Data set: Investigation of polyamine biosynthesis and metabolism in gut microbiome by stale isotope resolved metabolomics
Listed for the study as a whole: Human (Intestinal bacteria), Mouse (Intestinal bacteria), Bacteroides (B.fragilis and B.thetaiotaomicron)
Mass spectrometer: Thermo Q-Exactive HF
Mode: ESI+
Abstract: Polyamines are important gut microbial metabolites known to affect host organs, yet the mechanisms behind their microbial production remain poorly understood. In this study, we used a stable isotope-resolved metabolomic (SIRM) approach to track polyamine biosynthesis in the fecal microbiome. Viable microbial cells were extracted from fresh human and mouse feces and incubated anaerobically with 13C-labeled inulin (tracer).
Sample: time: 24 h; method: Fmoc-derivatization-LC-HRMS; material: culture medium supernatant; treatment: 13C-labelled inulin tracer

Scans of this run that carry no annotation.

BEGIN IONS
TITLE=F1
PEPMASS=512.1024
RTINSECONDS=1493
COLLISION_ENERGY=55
59.084 89
68.192 99
105.813 92
167.567 98
205.464 97
397.180 100
END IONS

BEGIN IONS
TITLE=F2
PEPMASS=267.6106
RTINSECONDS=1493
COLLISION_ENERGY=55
51.457 72
56.682 63
57.676 65
59.128 71
60.362 100
62.491 76
65.398 77
78.290 85
82.803 93
124.545 82
183.066 75
193.518 85
252.706 86
END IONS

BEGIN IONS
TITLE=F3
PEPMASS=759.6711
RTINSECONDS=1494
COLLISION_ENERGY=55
139.944 97
157.138 83
198.805 92
324.321 100
END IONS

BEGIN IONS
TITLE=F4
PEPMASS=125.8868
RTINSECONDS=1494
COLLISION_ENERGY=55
54.009 85
85.473 100
106.485 97
END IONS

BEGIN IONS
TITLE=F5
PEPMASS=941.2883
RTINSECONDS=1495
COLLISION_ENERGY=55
65.789 79
100.837 94
189.923 86
305.179 95
735.417 100
END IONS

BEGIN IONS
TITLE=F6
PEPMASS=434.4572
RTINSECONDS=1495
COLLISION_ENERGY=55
104.946 89
173.794 100
265.052 97
280.024 99
END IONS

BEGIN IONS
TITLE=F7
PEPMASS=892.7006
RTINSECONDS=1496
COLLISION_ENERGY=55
67.058 72
169.845 83
283.709 100
440.997 98
673.944 100
END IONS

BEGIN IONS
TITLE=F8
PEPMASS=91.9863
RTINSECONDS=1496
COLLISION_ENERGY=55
51.482 89
52.805 90
53.064 86
62.079 88
76.612 97
82.664 100
END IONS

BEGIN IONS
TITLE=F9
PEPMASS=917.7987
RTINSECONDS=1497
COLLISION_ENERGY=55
211.900 82
546.892 100
658.535 87
679.542 87
END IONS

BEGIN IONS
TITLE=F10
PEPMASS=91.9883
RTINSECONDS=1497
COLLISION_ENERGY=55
50.691 82
51.123 79
58.561 90
68.246 100
75.518 96
END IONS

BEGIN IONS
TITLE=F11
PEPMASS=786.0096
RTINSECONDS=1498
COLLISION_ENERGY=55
57.677 76
63.510 74
68.570 73
70.113 76
92.500 96
158.432 100
624.029 85
END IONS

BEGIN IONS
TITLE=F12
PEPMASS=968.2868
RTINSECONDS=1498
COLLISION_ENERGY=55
80.831 75
85.970 74
92.561 84
94.137 74
141.599 77
148.301 81
182.462 77
230.386 100
723.210 94
957.644 97
END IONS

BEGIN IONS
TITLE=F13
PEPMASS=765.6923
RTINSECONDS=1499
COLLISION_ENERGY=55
54.954 76
71.004 77
113.086 88
190.870 84
613.184 100
END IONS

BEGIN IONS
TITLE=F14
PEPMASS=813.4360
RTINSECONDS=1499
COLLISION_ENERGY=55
124.020 83
351.013 80
542.403 100
604.761 84
672.880 91
END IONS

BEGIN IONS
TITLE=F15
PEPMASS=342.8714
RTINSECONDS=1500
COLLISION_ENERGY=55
69.309 81
77.656 86
95.008 84
97.320 86
104.457 84
158.580 85
162.600 82
178.418 90
202.430 78
207.109 100
335.579 100
END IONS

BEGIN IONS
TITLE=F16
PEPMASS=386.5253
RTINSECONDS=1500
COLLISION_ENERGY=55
51.044 65
101.135 73
104.856 78
257.112 100
END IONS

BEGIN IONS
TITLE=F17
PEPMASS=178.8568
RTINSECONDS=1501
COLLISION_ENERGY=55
53.203 93
59.991 86
63.257 78
64.452 78
90.542 86
98.686 85
112.340 100
END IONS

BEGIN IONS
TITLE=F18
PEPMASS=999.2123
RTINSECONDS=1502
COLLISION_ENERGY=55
79.370 79
132.418 81
202.142 100
355.250 90
END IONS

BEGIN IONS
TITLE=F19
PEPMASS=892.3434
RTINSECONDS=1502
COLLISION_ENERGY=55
66.890 64
86.876 69
136.817 78
303.964 80
515.435 96
695.766 92
775.765 100
END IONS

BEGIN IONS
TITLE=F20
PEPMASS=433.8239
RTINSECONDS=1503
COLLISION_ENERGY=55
85.058 84
88.931 91
153.806 87
404.184 100
END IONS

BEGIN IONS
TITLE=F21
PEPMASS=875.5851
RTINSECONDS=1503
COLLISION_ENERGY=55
116.895 84
351.133 97
516.315 82
609.594 100
END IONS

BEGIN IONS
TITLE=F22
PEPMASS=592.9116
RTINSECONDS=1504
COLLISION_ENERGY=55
132.005 100
188.826 87
206.136 95
342.393 88
441.280 86
END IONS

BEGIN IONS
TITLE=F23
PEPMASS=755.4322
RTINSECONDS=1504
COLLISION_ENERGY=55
137.056 81
153.196 90
316.067 100
430.899 95
576.720 95
638.378 93
END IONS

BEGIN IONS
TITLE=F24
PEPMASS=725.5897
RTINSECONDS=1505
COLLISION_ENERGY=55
53.608 68
69.488 79
83.521 87
141.977 90
149.005 96
714.501 100
END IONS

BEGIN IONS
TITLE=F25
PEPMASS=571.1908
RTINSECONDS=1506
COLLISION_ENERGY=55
60.304 70
62.187 65
69.542 70
78.436 68
85.250 70
107.238 90
120.374 84
178.688 100
179.734 77
364.295 90
491.988 100
END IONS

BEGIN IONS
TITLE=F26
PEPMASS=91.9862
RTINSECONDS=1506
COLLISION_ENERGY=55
56.304 100
END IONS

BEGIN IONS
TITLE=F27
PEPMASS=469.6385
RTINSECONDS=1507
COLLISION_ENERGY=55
57.807 77
61.576 77
62.516 84
63.030 83
66.978 85
71.712 90
101.497 100
113.184 90
150.446 89
221.789 100
417.599 99
END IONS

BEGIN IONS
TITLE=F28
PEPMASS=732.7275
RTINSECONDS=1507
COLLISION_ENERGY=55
51.961 78
92.947 89
99.907 96
162.868 92
374.300 100
END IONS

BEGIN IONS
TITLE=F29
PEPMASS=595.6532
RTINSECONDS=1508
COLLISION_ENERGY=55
51.720 70
51.745 76
54.123 76
54.209 79
60.204 88
64.696 81
67.195 76
73.586 77
78.203 80
224.761 92
575.866 100
END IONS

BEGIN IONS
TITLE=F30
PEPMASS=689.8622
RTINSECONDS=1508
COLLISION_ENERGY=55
58.017 79
245.989 98
262.715 100
346.356 86
END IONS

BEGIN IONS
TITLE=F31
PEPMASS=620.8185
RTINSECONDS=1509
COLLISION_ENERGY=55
65.022 89
92.051 90
114.905 87
144.095 100
228.223 92
256.953 89
287.328 89
309.372 96
455.342 90
END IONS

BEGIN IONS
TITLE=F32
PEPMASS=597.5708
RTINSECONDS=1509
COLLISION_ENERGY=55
50.757 67
69.546 74
71.982 78
77.304 89
85.616 100
98.353 84
100.870 79
103.528 85
146.850 90
END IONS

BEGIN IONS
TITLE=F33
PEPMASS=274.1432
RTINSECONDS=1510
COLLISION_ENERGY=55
57.656 81
58.586 94
60.544 85
61.498 96
61.629 77
125.072 85
139.875 100
176.162 87
179.446 94
END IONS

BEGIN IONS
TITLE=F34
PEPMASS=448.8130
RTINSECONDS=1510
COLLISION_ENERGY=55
50.082 76
70.488 75
87.149 85
89.095 100
98.928 81
248.031 87
END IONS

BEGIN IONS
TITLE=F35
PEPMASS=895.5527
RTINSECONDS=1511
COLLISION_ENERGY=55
137.022 87
227.174 98
294.156 100
307.141 89
508.417 85
END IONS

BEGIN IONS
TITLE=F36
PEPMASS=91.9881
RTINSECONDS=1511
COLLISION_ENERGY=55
53.513 87
59.298 94
73.520 100
END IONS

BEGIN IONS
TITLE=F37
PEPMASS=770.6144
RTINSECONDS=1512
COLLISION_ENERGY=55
59.006 60
89.999 92
92.977 86
93.119 81
212.873 93
282.061 86
291.748 81
387.054 78
483.244 100
END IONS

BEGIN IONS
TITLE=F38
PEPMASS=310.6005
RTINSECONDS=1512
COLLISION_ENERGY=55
51.896 68
75.424 68
79.413 80
97.767 77
99.767 82
126.021 83
134.680 84
209.442 100
229.245 90
END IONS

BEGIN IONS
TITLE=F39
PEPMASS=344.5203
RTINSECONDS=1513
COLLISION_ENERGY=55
61.996 89
63.899 80
103.133 100
116.880 91
END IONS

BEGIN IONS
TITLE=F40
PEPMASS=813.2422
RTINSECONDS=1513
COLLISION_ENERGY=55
71.119 87
73.383 88
80.274 93
84.641 85
85.591 79
93.864 86
202.804 76
211.808 74
264.383 100
END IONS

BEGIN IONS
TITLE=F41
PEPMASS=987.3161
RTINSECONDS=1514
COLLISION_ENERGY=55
80.144 81
775.936 100
END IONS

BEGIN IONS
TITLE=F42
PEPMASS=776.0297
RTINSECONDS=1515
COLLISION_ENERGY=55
63.191 68
72.440 63
131.179 70
167.710 80
245.758 100
271.442 78
309.476 76
508.832 80
521.211 83
END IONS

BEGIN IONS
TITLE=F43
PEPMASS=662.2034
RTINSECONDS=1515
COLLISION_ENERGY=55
51.611 78
54.187 81
55.388 76
61.168 84
63.335 74
75.498 81
78.346 80
111.741 100
133.205 83
178.696 92
191.520 87
END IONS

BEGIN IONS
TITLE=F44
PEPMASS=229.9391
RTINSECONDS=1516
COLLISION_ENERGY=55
64.902 79
67.061 74
107.022 82
112.148 96
192.210 100
END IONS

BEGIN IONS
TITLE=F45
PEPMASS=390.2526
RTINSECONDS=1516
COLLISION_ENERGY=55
52.048 75
76.897 90
147.882 79
283.034 100
337.199 95
END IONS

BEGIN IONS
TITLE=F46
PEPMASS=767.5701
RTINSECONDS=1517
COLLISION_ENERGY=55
57.558 74
68.580 77
73.799 69
94.591 100
125.733 80
186.567 82
201.151 92
END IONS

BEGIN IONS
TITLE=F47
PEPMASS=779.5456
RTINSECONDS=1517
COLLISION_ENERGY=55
107.930 82
336.014 100
END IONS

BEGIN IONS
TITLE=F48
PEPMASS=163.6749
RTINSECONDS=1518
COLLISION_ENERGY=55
58.982 66
70.874 100
100.459 83
100.731 83
108.902 74
159.081 90
END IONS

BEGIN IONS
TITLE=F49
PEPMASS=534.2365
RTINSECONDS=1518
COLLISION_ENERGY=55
209.807 100
267.201 82
267.235 81
276.021 87
282.335 91
332.750 94
468.917 98
END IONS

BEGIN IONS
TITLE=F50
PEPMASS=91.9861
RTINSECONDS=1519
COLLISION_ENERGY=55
51.387 75
52.353 96
59.482 100
74.258 81
78.159 83
END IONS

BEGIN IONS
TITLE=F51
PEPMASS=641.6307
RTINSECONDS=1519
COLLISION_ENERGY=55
62.375 88
69.503 76
78.014 90
80.024 86
88.326 92
138.608 88
182.406 87
457.374 100
END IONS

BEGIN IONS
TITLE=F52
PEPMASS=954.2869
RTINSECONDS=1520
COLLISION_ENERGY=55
96.045 75
185.225 83
191.095 83
521.484 89
688.589 100
END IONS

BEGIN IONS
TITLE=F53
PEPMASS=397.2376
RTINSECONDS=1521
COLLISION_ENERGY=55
53.059 82
66.932 93
78.088 91
109.896 100
END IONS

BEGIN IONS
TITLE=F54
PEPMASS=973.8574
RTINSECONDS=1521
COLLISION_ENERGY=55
83.065 62
122.971 67
127.892 61
215.775 63
237.797 65
449.846 70
683.250 100
852.525 78
END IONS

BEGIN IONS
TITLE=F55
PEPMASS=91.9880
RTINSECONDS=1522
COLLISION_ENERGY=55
52.947 76
53.311 75
63.046 100
70.562 84
74.225 90
END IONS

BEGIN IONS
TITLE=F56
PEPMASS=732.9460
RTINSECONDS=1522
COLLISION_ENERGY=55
55.975 77
79.953 88
97.090 100
266.866 100
END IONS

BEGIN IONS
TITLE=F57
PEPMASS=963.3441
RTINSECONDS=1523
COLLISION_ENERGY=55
92.039 88
165.045 100
316.823 81
386.276 93
END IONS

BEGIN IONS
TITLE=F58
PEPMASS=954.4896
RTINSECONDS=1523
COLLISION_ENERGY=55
78.422 84
81.711 86
89.603 97
139.519 83
193.007 86
520.402 100
END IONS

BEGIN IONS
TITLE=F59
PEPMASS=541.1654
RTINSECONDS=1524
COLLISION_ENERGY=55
54.615 77
59.176 79
68.817 81
73.713 87
75.192 81
96.671 91
144.949 96
164.373 92
180.470 88
257.005 100
282.483 98
END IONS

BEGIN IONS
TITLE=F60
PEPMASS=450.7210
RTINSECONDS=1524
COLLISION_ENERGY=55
51.772 63
63.192 76
63.656 82
80.030 100
87.564 84
138.571 94
159.215 91
165.174 90
256.450 93
292.690 91
END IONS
